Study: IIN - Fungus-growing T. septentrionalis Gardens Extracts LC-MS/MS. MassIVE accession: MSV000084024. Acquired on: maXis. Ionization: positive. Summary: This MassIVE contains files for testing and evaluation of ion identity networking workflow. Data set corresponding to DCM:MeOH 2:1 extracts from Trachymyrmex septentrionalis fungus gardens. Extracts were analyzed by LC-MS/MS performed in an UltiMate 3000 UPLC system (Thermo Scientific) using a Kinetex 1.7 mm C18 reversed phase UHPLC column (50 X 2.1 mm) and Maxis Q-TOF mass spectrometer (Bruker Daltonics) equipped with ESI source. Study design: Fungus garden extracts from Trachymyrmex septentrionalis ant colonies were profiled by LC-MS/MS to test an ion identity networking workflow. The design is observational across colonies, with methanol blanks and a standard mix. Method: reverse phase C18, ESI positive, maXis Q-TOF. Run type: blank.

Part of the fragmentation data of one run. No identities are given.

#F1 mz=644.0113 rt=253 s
141.0947(139);
178.8938(120);
201.0619(143);
206.9613(117);
208.9672(109);
226.9682(115);
259.0107(109);
266.9351(102);
268.9896(106);
321.9887(115);
332.9633(120);
336.6779(123);
371.9395(123);
396.9236(115);
426.2034(151);
436.0241(100);
453.8983(108);
455.9928(106);
459.9868(103);
476.9742(225);
477.9908(175);
480.8373(119);
516.9967(99);
523.0471(94);
538.0125(159);
540.0028(120);
542.0110(103);
543.0053(120);
583.0253(182);
602.0182(999);
603.0237(500);
621.9642(125);
622.0387(117);
637.9879(123);
639.9800(248);
641.9883(106)

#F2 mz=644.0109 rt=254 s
127.9846(75);
214.9646(72);
261.0033(72);
289.9913(159);
331.9415(105);
339.9946(85);
343.0419(84);
354.4125(94);
373.9799(104);
414.7978(82);
415.9728(95);
455.9933(84);
477.9904(125);
490.8829(85);
512.2651(85);
521.0365(70);
521.9981(87);
530.9650(102);
538.0067(74);
557.9755(100);
558.0397(98);
562.0181(152);
565.1988(77);
579.9688(143);
581.9696(84);
582.0242(195);
597.9507(92);
602.0208(433);
603.0319(169);
619.9381(90);
619.9713(78);
622.0195(93);
637.9775(148);
639.9781(118);
641.0093(84);
644.0063(999)

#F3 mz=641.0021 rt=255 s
111.0660(45);
130.9336(47);
228.9728(32);
279.9851(37);
286.9346(48);
290.0002(36);
321.2048(59);
339.1147(36);
373.9583(40);
378.8714(40);
394.9254(38);
455.9861(33);
506.7633(42);
511.9556(38);
521.1218(47);
538.0073(52);
540.0106(109);
541.0054(51);
550.5177(38);
557.0844(50);
557.2296(32);
582.0102(94);
583.0338(43);
602.0255(999);
602.2491(33);
603.0304(151);
604.0389(67);
619.9743(32);
621.2232(41);
621.9847(33);
622.0525(35);
641.0010(80)

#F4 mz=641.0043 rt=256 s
111.0847(48);
142.9480(36);
246.0736(34);
306.8848(34);
331.9478(30);
350.8420(34);
370.9166(32);
373.9638(32);
382.8305(37);
399.0002(33);
436.9538(33);
444.9218(32);
446.9585(33);
464.0299(48);
478.0725(47);
503.0015(31);
509.0231(35);
527.0250(33);
531.0101(32);
538.0036(33);
540.0095(39);
543.0013(43);
582.0364(49);
602.0204(999);
603.0274(108);
604.0414(41);
619.9649(40);
622.0261(47);
638.9830(34);
641.0083(183)

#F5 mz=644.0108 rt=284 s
99.9956(94);
136.9207(147);
207.0034(112);
228.8872(153);
266.8419(142);
269.8952(131);
269.9888(109);
289.9437(99);
330.9477(144);
379.0750(92);
393.9765(86);
421.2764(149);
437.2320(166);
447.8543(123);
453.9440(85);
477.9843(144);
498.6883(85);
501.9955(158);
505.0046(145);
518.0042(109);
518.0477(103);
519.9967(101);
529.0444(177);
540.0122(210);
562.0102(263);
582.0109(186);
582.1110(144);
583.0211(120);
587.3884(118);
602.0165(718);
603.0247(375);
619.9534(86);
622.0450(232);
639.9661(241);
641.5157(193);
644.0143(999)

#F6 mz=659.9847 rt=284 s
125.9622(153);
132.9290(153);
178.0329(127);
314.2202(179);
343.8823(86);
387.8015(118);
429.1671(69);
455.9914(78);
464.8056(103);
466.8384(93);
497.0057(118);
513.7066(114);
517.9922(131);
518.0633(149);
520.0062(93);
538.0006(228);
558.9905(121);
575.9924(123);
586.9826(78);
602.0217(999);
603.0397(69);
622.0065(69);
639.9897(138);
657.9916(125);
659.9788(121)

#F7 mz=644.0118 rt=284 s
175.7873(144);
197.9414(151);
227.9403(168);
254.9283(170);
269.9655(118);
289.9903(242);
327.9789(131);
338.0075(113);
373.9773(135);
389.0035(126);
393.0588(137);
393.9814(193);
445.0515(106);
449.0740(98);
450.8406(126);
456.9893(109);
477.1256(98);
479.9838(129);
499.9837(124);
500.0569(135);
516.7751(117);
518.0093(164);
520.0021(126);
540.0168(315);
582.0325(315);
586.8411(182);
601.9616(117);
602.0306(642);
602.1345(144);
603.0317(381);
621.9742(117);
622.0435(137);
637.9724(168);
639.9700(126);
641.0058(131);
644.0122(999)

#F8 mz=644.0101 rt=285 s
145.9233(163);
170.8638(85);
246.9175(143);
280.8604(78);
309.9884(81);
315.9071(108);
331.9532(144);
333.0029(70);
344.1968(81);
371.9723(102);
375.7993(91);
375.9645(98);
393.9753(115);
396.9790(84);
405.0025(94);
432.0532(91);
437.9665(80);
455.9904(104);
458.7756(78);
468.9286(73);
489.9441(76);
497.3001(109);
501.9937(97);
512.6953(120);
518.0064(182);
522.0017(92);
540.0057(175);
548.9717(73);
582.0768(113);
599.9763(172);
602.0176(999);
603.0352(174);
640.0073(80);
640.9958(76);
641.0540(128);
644.0150(873)

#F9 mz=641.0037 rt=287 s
170.9522(42);
195.1322(55);
251.1239(51);
267.9469(41);
330.9349(32);
367.2076(35);
381.0967(31);
385.0026(37);
404.0962(52);
415.9518(37);
419.2208(38);
434.9563(35);
455.9691(37);
501.0146(40);
520.1588(35);
526.7031(41);
538.0075(31);
540.0109(68);
541.0213(31);
541.9897(33);
562.8121(32);
563.1045(52);
581.3966(32);
585.2303(46);
601.4863(51);
602.0278(999);
602.0994(58);
602.1370(35);
603.0060(40);
619.9423(40);
620.9406(46);
622.0323(42);
630.8292(47)

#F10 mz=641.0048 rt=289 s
118.9180(33);
128.0012(45);
263.1281(56);
288.9242(42);
303.9845(60);
328.9912(60);
374.1444(37);
385.2323(35);
408.0530(55);
424.7892(44);
438.8280(52);
497.1862(43);
501.2979(34);
511.7943(32);
519.9909(31);
538.0221(86);
540.0102(65);
561.9561(35);
582.0193(70);
583.0203(38);
585.0057(44);
601.8763(32);
602.0263(999);
603.0107(95);
604.0347(64);
622.0159(104);
640.9957(77)

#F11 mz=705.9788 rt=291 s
109.0255(137);
275.0470(184);
330.8338(203);
384.9249(141);
463.6978(125);
471.1477(139);
472.5721(88);
508.1635(88);
518.0200(184);
552.9557(113);
561.9700(80);
574.9839(94);
582.0309(121);
602.0251(373);
603.0135(389);
606.8961(100);
609.5972(131);
644.0116(999);
645.0120(192);
665.9805(113);
705.9733(227)

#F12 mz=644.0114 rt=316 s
120.9812(122);
152.8924(104);
162.9200(135);
221.9796(38);
227.1308(118);
247.9309(121);
248.9102(94);
254.9202(125);
284.9983(114);
351.9857(51);
354.9538(95);
402.8437(97);
435.9681(62);
447.0457(94);
455.9849(74);
457.9747(41);
525.0092(104);
542.0058(111);
542.9474(70);
546.1984(97);
561.9653(99);
563.0017(57);
582.0225(121);
583.0294(77);
602.0234(999);
602.1017(98);
603.0229(176);
604.0058(109);
604.0310(121);
617.9641(65);
619.9691(119);
637.9932(48);
639.9855(85);
640.9979(207);
644.0193(455)

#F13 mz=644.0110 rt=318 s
115.9617(115);
168.9762(189);
186.1015(90);
287.9491(83);
309.9649(128);
317.0690(128);
329.2317(107);
332.9374(82);
348.0466(128);
350.9395(88);
372.9587(109);
377.1270(98);
393.9644(83);
394.9580(196);
415.9757(58);
441.0424(131);
462.7918(138);
537.9948(140);
542.0095(112);
550.9176(88);
579.9428(122);
583.0208(77);
583.1876(107);
584.0024(59);
602.0225(850);
603.0262(300);
618.0309(146);
619.9571(216);
620.9744(112);
622.9649(91);
624.0511(112);
637.9745(194);
638.0370(82);
639.9255(135);
639.9783(165);
644.0117(999)

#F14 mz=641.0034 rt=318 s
135.0779(90);
198.9416(116);
202.8468(89);
240.0177(45);
275.0147(107);
322.1941(61);
329.9613(50);
352.9368(54);
355.0628(80);
411.2011(77);
455.9677(46);
457.1560(77);
475.0197(71);
482.8680(37);
500.1669(65);
540.0096(127);
542.0100(48);
542.7307(46);
550.0142(91);
556.8775(80);
556.9617(74);
558.0091(98);
562.0244(59);
582.0002(57);
601.1387(52);
602.0220(999);
603.0109(197);
621.0488(44);
623.2022(39);
637.9258(67);
638.9491(47);
640.9998(69)

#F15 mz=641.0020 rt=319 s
134.9626(67);
136.0764(150);
155.0093(116);
229.9953(124);
259.1510(126);
354.1896(113);
393.9677(101);
394.9973(120);
405.0887(88);
425.4000(95);
425.5171(75);
481.8875(82);
500.0712(68);
505.1279(92);
506.0927(139);
507.0219(71);
514.0289(48);
517.1088(69);
531.2905(48);
540.0034(147);
544.1359(71);
549.0089(82);
558.0291(59);
580.8773(67);
581.0983(106);
583.0618(49);
598.2714(80);
601.5129(42);
602.0198(999);
603.0226(269);
622.0199(72);
631.5121(64);
641.0092(78)

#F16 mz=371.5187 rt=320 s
100.9689(526);
116.0010(446);
138.9889(733);
193.9662(539);
194.9866(526);
205.0078(340);
206.9669(426);
229.9249(999);
232.9896(366);
241.9434(779);
246.9372(426);
247.9343(486);
257.9828(573);
279.9810(393);
289.9626(666);
310.9971(846);
313.9419(380);
314.9320(380);
356.9528(526)

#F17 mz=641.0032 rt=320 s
169.0522(111);
220.8342(75);
227.9923(102);
233.1248(104);
246.9306(142);
247.1495(131);
248.8650(77);
300.0008(166);
330.9190(78);
335.0421(119);
337.1810(101);
338.0103(41);
360.4110(48);
377.4363(112);
402.2079(95);
455.9835(139);
476.9165(95);
478.0147(61);
518.0088(92);
520.0326(62);
523.2096(106);
534.9863(85);
540.0134(64);
550.6960(55);
562.0068(159);
574.9886(98);
576.9921(89);
601.9193(58);
602.0173(999);
602.9771(92);
603.0382(430);
603.9917(64);
605.0256(70);
605.5006(55);
622.0128(132);
641.0057(393)

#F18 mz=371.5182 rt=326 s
139.9563(635);
187.0879(486);
208.9233(526);
241.9375(554);
244.0574(601);
260.9493(459);
261.0718(466);
268.2649(952);
270.9731(999);
279.9859(817);
280.9777(607);
295.1978(695);
309.9931(520);
313.9393(628);
341.2161(500)

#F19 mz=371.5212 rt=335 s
123.0073(408);
160.9905(576);
170.9950(598);
178.9698(423);
228.9167(715);
229.9246(372);
246.8800(365);
247.9307(430);
259.9695(693);
269.9824(503);
270.9650(561);
285.8920(379);
287.0270(539);
289.9407(539);
289.9780(809);
290.0436(416);
325.1325(525);
353.9687(999);
355.9512(795)

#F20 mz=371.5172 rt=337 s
118.9823(669);
136.9931(999);
147.1177(819);
162.9633(749);
168.1267(689);
186.9166(769);
188.0265(869);
206.8449(779);
240.1144(749);
249.9692(849);
253.2343(789);
267.9980(989);
274.8871(849);
289.9555(669);
312.1864(659);
313.2148(659);
314.0008(809);
329.9973(779);
339.0894(919);
341.9604(859);
355.9532(699)

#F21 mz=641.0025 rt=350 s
250.8057(140);
258.0187(110);
298.7754(145);
306.8122(147);
351.9705(112);
389.1570(149);
455.9985(184);
457.0213(167);
461.0241(114);
463.8388(110);
487.1879(92);
488.9925(285);
510.6003(119);
514.9736(88);
521.1489(88);
522.0106(116);
539.9993(70);
541.8715(173);
542.9916(222);
557.0372(167);
563.1170(114);
575.1211(108);
592.0884(112);
602.0339(999);
603.0211(193);
626.3199(140)

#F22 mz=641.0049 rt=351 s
171.9531(284);
209.9512(181);
283.0357(181);
306.7687(136);
314.9461(203);
337.1026(280);
348.0139(265);
355.1409(125);
395.8213(236);
408.1196(151);
415.1133(125);
433.8280(206);
439.1861(273);
455.9811(221);
461.8121(199);
500.9344(291);
509.0056(291);
540.0289(217);
545.3585(192);
565.9366(162);
579.9692(206);
582.0125(184);
584.5698(118);
602.0235(999);
603.0237(251);
614.9770(247);
633.6995(177)

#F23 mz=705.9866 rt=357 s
242.9108(97);
301.0291(90);
311.0113(121);
317.9998(92);
365.1302(149);
371.1844(111);
372.9879(77);
373.8418(95);
430.2718(95);
437.1007(82);
502.0183(100);
514.7163(62);
529.0388(77);
533.2376(88);
535.9741(72);
558.9795(116);
561.0215(142);
578.1330(80);
582.0096(85);
591.0958(95);
597.0231(87);
602.0295(185);
603.0312(102);
618.9492(69);
622.0480(77);
623.0406(74);
644.0074(999);
645.0262(124);
646.0289(61);
652.9835(103);
667.3571(80);
676.3467(72);
679.9819(115);
685.9894(108);
686.9760(85);
705.9799(56)

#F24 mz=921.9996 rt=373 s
231.9401(92);
300.7382(165);
516.9240(159);
517.1573(103);
520.0229(134);
524.7512(54);
543.7504(63);
553.4197(126);
618.8214(136);
622.7517(145);
626.6687(126);
644.0093(101);
705.9705(130);
715.9562(75);
735.9645(75);
768.9894(165);
801.3822(165);
832.4471(69);
853.1486(101);
898.1758(94);
919.1245(115);
919.8189(75);
922.0107(999)

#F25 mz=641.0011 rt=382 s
217.1119(260);
229.9205(184);
319.9987(270);
335.0993(462);
337.9742(202);
390.7637(202);
397.6769(101);
413.2635(270);
419.0070(242);
421.9515(213);
455.9739(159);
481.2283(310);
524.3305(292);
541.9842(242);
548.7311(119);
552.1634(170);
566.5117(126);
572.0616(245);
582.0115(162);
586.5464(101);
591.3527(130);
596.2443(260);
602.0230(999);
636.0168(317);
637.9785(256);
641.0029(141)

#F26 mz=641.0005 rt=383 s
344.8871(210);
349.0146(228);
369.3161(295);
370.1646(306);
375.2162(238);
413.2722(274);
426.7711(121);
428.0576(260);
433.3474(128);
477.0292(220);
539.9860(181);
601.9307(203);
601.9625(217);
602.0217(999);
607.1483(181);
638.1924(92)

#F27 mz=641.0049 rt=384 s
168.9987(283);
274.9276(419);
308.7544(158);
315.1798(234);
353.2273(338);
369.8475(257);
374.7834(306);
417.9869(329);
424.7227(288);
429.1510(373);
434.7669(166);
451.4696(117);
519.0117(211);
540.0754(329);
560.0398(329);
562.0160(320);
568.9255(180);
573.4840(266);
601.9945(999);
602.0493(868);
602.9758(126);
603.0208(481);
614.3561(347);
622.0397(185);
641.0041(657)

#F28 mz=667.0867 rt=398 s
415.9863(30);
475.9913(36);
477.9955(41);
540.0075(119);
558.0198(35);
622.0287(999);
623.0259(179);
624.0312(36)

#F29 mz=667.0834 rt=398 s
108.0933(34);
455.9960(31);
477.9931(41);
540.0123(114);
622.0328(999);
623.0315(145)

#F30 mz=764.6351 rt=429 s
98.9862(193);
128.0759(193);
134.9674(131);
184.0743(308);
198.9873(124);
229.0378(144);
236.1390(104);
266.2514(118);
304.9455(150);
341.0839(159);
350.2624(131);
369.2682(131);
394.0916(126);
396.0592(137);
480.3630(179);
484.4261(122);
498.3719(279);
500.3831(182);
502.4155(348);
503.3883(151);
512.8897(129);
526.2541(109);
563.2521(126);
575.5081(109);
577.5025(120);
578.5212(230);
619.9645(137);
670.2766(109);
673.5413(113);
676.5337(155);
695.9731(193);
724.0078(133);
728.0568(111);
728.2736(162);
762.6069(140);
764.6281(999)

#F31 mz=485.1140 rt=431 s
135.1280(52);
169.8665(66);
192.9735(48);
208.0230(50);
209.0278(69);
211.0220(87);
223.0171(52);
224.0620(41);
225.0111(58);
225.0661(116);
226.0521(76);
227.0405(190);
228.0474(97);
281.0539(22);
286.0172(74);
287.0104(56);
300.0697(70);
301.0573(241);
302.0187(56);
302.0649(87);
355.0665(53);
357.0760(59);
358.9651(48);
425.2294(41);
463.0616(76);
482.3516(87);
485.1185(999)

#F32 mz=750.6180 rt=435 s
109.1042(124);
133.0069(145);
236.1516(104);
318.1330(84);
335.1613(102);
355.2108(139);
367.2151(87);
379.3351(53);
448.2345(86);
472.9218(63);
488.3857(137);
498.3771(111);
549.4822(129);
571.0214(86);
576.2923(76);
577.5135(114);
635.4195(104);
647.2830(107);
685.9874(76);
690.0273(149);
736.6177(107);
742.4954(84);
747.0377(121);
747.5010(137);
748.4810(68);
748.6085(61);
750.6219(999)

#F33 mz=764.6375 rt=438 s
120.9715(149);
136.0831(122);
151.0605(105);
184.0762(118);
230.0972(91);
236.1075(144);
239.2306(113);
256.9366(112);
263.2404(141);
394.2385(121);
394.3047(85);
415.2879(108);
480.3614(94);
484.4072(93);
487.1151(87);
498.3418(209);
498.3825(353);
499.3766(187);
500.4001(153);
500.4399(296);
502.4110(249);
502.4391(288);
503.4229(189);
527.1580(91);
576.5035(150);
577.5085(257);
578.5278(147);
579.5289(104);
598.3629(81);
604.4157(94);
670.9612(94);
674.5114(99);
675.5779(113);
677.9474(160);
762.6239(198);
764.6284(999)

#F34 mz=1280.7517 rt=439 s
277.1100(140);
326.2704(99);
413.8067(134);
422.1090(96);
437.0790(133);
456.3956(133);
466.3440(91);
523.4666(100);
575.6375(127);
644.0190(97);
682.5507(52);
682.6326(999);
683.5679(79);
683.6331(368);
684.6543(52);
694.6594(86);
696.6582(91);
697.6746(102);
714.9548(56);
746.8881(63);
749.2584(52);
755.4098(73);
821.0582(80);
845.6628(56);
914.5234(63);
918.7625(71);
944.9896(97);
949.0021(59);
955.4531(57);
972.4985(63);
988.5626(59);
1052.0266(100);
1189.9067(59);
1219.0060(93);
1225.4967(71);
1276.6024(56)

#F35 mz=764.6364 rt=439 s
113.9997(138);
123.1185(162);
184.0745(373);
226.1385(89);
236.1488(81);
288.9204(100);
304.8259(110);
331.1694(102);
341.2020(84);
356.9882(78);
413.7459(108);
470.1277(89);
482.3942(108);
483.7914(125);
484.4289(95);
485.3411(103);
487.3921(84);
492.2377(79);
498.3788(176);
500.4073(176);
502.4149(643);
503.4240(224);
532.8807(87);
576.5107(81);
577.4789(173);
577.5200(283);
578.5308(183);
598.5364(86);
658.1090(79);
674.5339(94);
677.9705(119);
679.9161(83);
760.5970(87);
761.6307(83);
762.6062(94);
764.6418(999)

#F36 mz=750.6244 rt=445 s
97.0707(211);
129.0549(194);
139.0269(56);
171.0696(132);
184.0711(112);
191.1762(124);
215.0732(161);
281.0752(90);
323.8637(88);
361.2120(93);
368.9219(110);
384.3288(102);
421.1672(64);
423.0455(74);
436.1820(104);
441.1703(82);
446.3576(65);
488.3808(62);
491.4205(59);
498.3784(168);
521.3580(147);
561.0830(59);
562.3879(74);
566.2280(101);
577.5173(96);
578.5043(116);
579.5287(154);
588.7339(57);
595.4228(78);
603.5294(76);
611.0093(96);
613.6877(78);
659.2677(74);
661.4600(107);
664.3469(121);
750.6273(999)

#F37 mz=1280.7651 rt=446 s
142.9385(125);
187.9655(80);
321.1241(99);
387.2485(83);
401.0615(151);
410.2030(127);
423.2944(115);
442.3969(115);
478.3163(67);
479.3678(147);
504.3461(76);
537.2153(47);
567.0395(117);
609.1299(105);
612.1596(66);
622.0295(73);
682.5441(57);
682.6357(999);
683.6349(578);
684.6492(253);
685.6370(50);
690.1855(57);
694.6956(84);
695.7107(74);
696.6539(115);
765.1397(71);
774.9882(86);
842.7975(67);
879.0197(58);
942.6558(58);
1021.7875(64);
1028.1189(48);
1078.7695(95);
1122.8953(61);
1180.0635(50);
1183.6477(86)

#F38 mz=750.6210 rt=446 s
110.0293(115);
192.1169(64);
236.1463(175);
253.0243(68);
256.9639(54);
284.1048(84);
289.9160(63);
298.2710(66);
345.2097(63);
378.3871(47);
470.3869(65);
472.9858(84);
486.3639(98);
488.3810(116);
494.3896(61);
498.3758(218);
499.3753(86);
500.3762(114);
500.3977(131);
506.3805(41);
529.1344(77);
545.1170(64);
574.3302(84);
574.9507(78);
577.5192(72);
579.5385(59);
696.2840(59);
703.3484(70);
710.9697(57);
711.9203(42);
719.3404(40);
731.9129(47);
736.6295(57);
745.5647(42);
747.6785(65);
750.6202(999)

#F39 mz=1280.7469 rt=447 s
282.2729(124);
440.2376(177);
467.4011(118);
520.9330(150);
551.6257(65);
553.3824(94);
584.1682(122);
612.0496(177);
664.6245(151);
668.6431(75);
682.1348(65);
682.6227(999);
682.9572(61);
683.6269(934);
684.6535(203);
694.6683(277);
696.6444(326);
697.6580(75);
698.0277(151);
698.6702(63);
704.8802(88);
744.4629(175);
745.8317(79);
788.5882(96);
808.5607(102);
832.6021(83);
880.9160(65);
885.3276(69);
895.7333(75);
968.5472(122);
977.6913(87);
992.0153(197);
1113.7858(81);
1114.7059(114);
1118.5739(126);
1118.7854(96)

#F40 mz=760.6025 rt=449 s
144.1022(148);
184.0740(999);
184.9092(95);
185.0730(65);
198.8645(65);
211.1357(69);
236.1509(170);
237.1575(100);
244.1396(92);
247.2394(65);
256.8211(93);
265.2672(69);
275.1177(75);
313.2733(56);
324.1469(83);
327.2218(92);
333.1394(127);
420.3558(95);
426.2408(55);
480.3680(103);
481.3470(80);
498.3889(201);
500.3919(165);
502.4226(124);
549.4017(56);
575.4945(224);
576.5125(116);
577.5109(128);
578.5245(136);
603.5243(65);
644.0110(116);
671.4472(59);
673.5506(119);
744.4137(105);
758.5690(68);
760.6027(188)
